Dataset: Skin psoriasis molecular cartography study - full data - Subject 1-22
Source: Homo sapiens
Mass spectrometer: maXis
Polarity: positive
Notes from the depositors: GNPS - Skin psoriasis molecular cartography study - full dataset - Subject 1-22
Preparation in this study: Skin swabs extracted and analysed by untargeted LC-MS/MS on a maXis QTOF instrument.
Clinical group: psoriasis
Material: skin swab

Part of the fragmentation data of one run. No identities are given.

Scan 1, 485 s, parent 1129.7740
#m/e Abund
125.126 7
128.115 7
219.118 9
221.142 13
235.073 8
247.074 11
357.236 7
383.233 6
427.938 7
502.291 9
529.327 6
543.405 6
581.473 7
589.395 6
591.422 7
606.501 8
613.341 8
619.380 7
656.382 7
662.334 11
663.482 6
675.421 7
694.454 7
709.470 8
755.871 9
975.620 6
1030.667 8
1040.371 9
1109.783 6
1110.792 9
1124.835 7
1125.812 31
1126.794 33
1126.863 10
1127.818 10
1129.776 999

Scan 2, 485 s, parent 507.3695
#m/e Abund
147.117 50
158.984 32
161.095 46
223.096 46
225.114 42
245.149 42
251.123 62
267.117 25
267.215 34
313.282 23
315.257 26
327.084 34
347.281 27
359.022 18
369.043 36
421.287 33
433.250 29
459.280 19
469.062 36
470.566 14
487.255 22
489.376 23
504.337 25
505.348 20
505.403 15
507.366 999

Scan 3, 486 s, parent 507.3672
#m/e Abund
89.061 107
133.087 69
147.115 52
155.172 14
177.108 49
193.077 49
195.094 34
229.138 15
233.023 39
239.152 45
249.119 61
251.119 35
252.125 51
313.265 73
338.122 47
341.334 17
377.263 62
385.365 42
459.334 44
460.294 59
469.376 35
504.356 35
505.342 68
507.367 999

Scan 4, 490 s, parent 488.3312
#m/e Abund
89.061 168
117.094 100
123.113 124
133.085 135
135.105 142
144.078 124
177.113 173
183.207 122
195.134 95
199.101 98
211.248 146
221.132 221
233.111 159
253.291 95
285.132 82
297.328 86
351.203 133
380.281 84
393.200 104
419.245 91
431.400 86
437.232 197
458.323 95
471.328 100
471.384 102
477.337 102
477.846 268
479.258 117
481.264 326
481.699 86
486.368 86
488.333 999

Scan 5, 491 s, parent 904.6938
#m/e Abund
85.098 29
90.062 36
99.117 60
113.130 59
117.089 37
133.083 237
134.094 41
155.176 33
169.193 31
175.094 70
176.992 29
177.110 238
178.116 55
179.113 31
184.075 27
221.135 39
223.152 47
253.285 31
255.168 31
265.162 40
297.312 57
309.196 29
341.344 52
353.216 37
385.377 42
487.322 37
517.396 35
535.372 38
571.374 27
676.407 34
776.410 31
887.676 72
888.671 29
901.576 28
901.634 30
904.694 999

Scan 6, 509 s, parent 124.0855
#m/e Abund
123.089 28
124.036 108
124.086 999

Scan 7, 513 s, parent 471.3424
#m/e Abund
97.100 66
154.090 79
158.086 75
211.096 60
215.098 62
226.223 41
245.140 40
269.140 101
277.135 55
283.110 57
336.072 45
336.807 57
345.002 91
355.271 19
411.320 67
453.454 34
468.363 40
469.245 49
469.280 46
469.395 51
471.343 999

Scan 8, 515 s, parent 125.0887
#m/e Abund
124.038 24
124.087 999
124.121 5
124.146 6
125.086 222

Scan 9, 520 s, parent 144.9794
#m/e Abund
85.044 112
103.960 196
104.046 490
121.968 999
123.965 148
129.024 121
144.982 981

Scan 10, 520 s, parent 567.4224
#m/e Abund
95.048 39
149.131 33
171.141 31
172.137 33
179.108 38
221.156 33
227.200 18
238.142 19
250.259 19
259.104 27
264.262 26
266.243 32
281.263 21
281.302 22
282.286 51
283.286 31
305.135 24
309.208 30
310.307 116
310.725 16
311.311 48
327.328 30
388.052 27
407.398 21
431.206 24
548.454 21
548.500 31
551.249 19
552.506 20
553.513 25
560.679 26
564.602 28
565.380 20
565.471 30
565.591 38
567.423 999

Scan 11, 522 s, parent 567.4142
#m/e Abund
95.086 23
97.101 18
98.036 23
101.097 19
147.077 24
171.135 21
193.124 13
201.124 18
225.143 14
231.154 16
247.158 18
265.143 12
281.267 14
282.279 29
283.272 10
284.263 12
294.279 15
298.277 15
299.303 16
309.336 26
310.309 29
311.326 18
311.366 14
328.283 21
337.242 14
365.320 11
400.131 13
403.192 12
426.142 13
441.292 10
447.348 13
466.710 14
552.495 18
565.363 21
565.561 30
567.422 999

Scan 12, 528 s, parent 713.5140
#m/e Abund
115.075 35
117.086 13
118.091 12
143.108 13
147.022 12
189.109 20
195.018 15
215.095 13
215.160 11
221.158 13
227.148 13
227.193 24
233.176 41
289.197 13
291.212 15
299.184 13
310.100 12
342.226 16
345.164 15
393.218 12
425.378 11
426.299 16
429.281 19
455.293 14
468.362 15
513.326 13
535.337 15
547.350 12
575.355 13
582.496 14
594.390 15
594.468 15
682.098 13
709.543 12
711.535 13
713.516 999

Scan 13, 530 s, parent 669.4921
#m/e Abund
99.044 18
169.037 20
175.151 19
183.063 13
205.073 15
223.130 20
236.091 17
251.170 17
265.272 21
289.246 18
325.178 18
329.154 14
349.247 20
356.244 13
357.149 18
368.236 18
370.219 22
370.954 15
387.259 19
395.235 18
401.229 20
402.376 16
412.247 13
469.316 19
476.193 14
523.392 12
549.359 15
557.453 14
563.358 16
637.449 14
638.324 14
649.467 18
665.397 16
666.638 16
667.490 21
669.491 999

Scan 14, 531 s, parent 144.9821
#m/e Abund
104.045 459
121.966 426
123.968 87
129.026 125
131.964 64
144.981 999

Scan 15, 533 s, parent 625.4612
#m/e Abund
109.103 33
115.073 23
191.142 33
211.087 31
212.923 27
213.169 32
227.198 30
232.159 22
232.917 26
239.134 27
241.151 55
245.937 24
246.927 26
248.915 35
252.927 32
261.228 30
267.211 22
273.025 30
287.946 33
289.937 25
291.211 23
296.937 21
352.970 25
410.174 24
413.344 23
415.973 22
458.248 27
475.991 23
540.012 43
541.006 35
574.534 25
622.030 311
623.028 203
623.467 27
623.947 25
625.461 999

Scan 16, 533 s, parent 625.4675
#m/e Abund
101.076 28
117.098 21
124.089 27
165.060 21
167.052 24
181.080 19
183.136 31
190.905 21
212.091 19
221.159 21
225.929 25
247.927 23
249.934 19
269.935 24
282.283 22
310.220 25
331.959 23
353.186 20
370.965 24
385.300 21
394.966 32
425.292 19
449.246 22
455.157 24
475.993 31
477.992 40
483.286 29
491.285 19
491.320 21
529.523 24
541.020 24
553.413 19
622.030 222
623.031 175
623.486 44
625.467 999

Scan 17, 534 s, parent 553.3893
#m/e Abund
86.103 43
94.067 58
209.977 37
215.014 33
219.161 36
251.169 37
251.257 36
262.253 67
263.201 33
269.249 34
273.179 57
290.014 33
291.214 28
298.352 27
299.172 40
309.121 34
309.968 26
312.095 25
312.163 27
313.180 535
314.186 151
314.679 30
315.182 69
327.137 57
385.203 28
391.395 36
439.276 48
473.439 41
507.384 34
516.482 25
550.630 71
550.659 52
551.390 79
551.453 26
551.633 65
553.391 999

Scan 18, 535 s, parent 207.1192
#m/e Abund
108.082 129
124.088 482
148.089 141
150.096 196
162.067 186
165.115 999
166.099 292
168.078 135
174.068 67

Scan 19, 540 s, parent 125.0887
#m/e Abund
84.064 40
125.087 999

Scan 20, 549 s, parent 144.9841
#m/e Abund
85.041 115
102.078 78
103.958 59
104.049 68
121.965 999
123.958 79
131.957 107
144.981 862

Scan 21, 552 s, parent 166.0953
#m/e Abund
80.950 25
124.087 268
125.091 51
148.086 17
166.097 999

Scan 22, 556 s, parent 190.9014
#m/e Abund
105.000 803
107.055 910
122.021 999
190.901 820

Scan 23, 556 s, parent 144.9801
#m/e Abund
103.050 393
103.960 149
104.045 307
121.964 970
122.962 141
144.979 999

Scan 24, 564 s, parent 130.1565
#m/e Abund
85.037 999
87.093 551
121.961 373

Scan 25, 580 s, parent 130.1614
#m/e Abund
85.041 74
121.969 71
130.158 999

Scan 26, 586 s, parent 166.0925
#m/e Abund
124.088 999
125.032 258
125.084 609
147.972 297
149.062 258
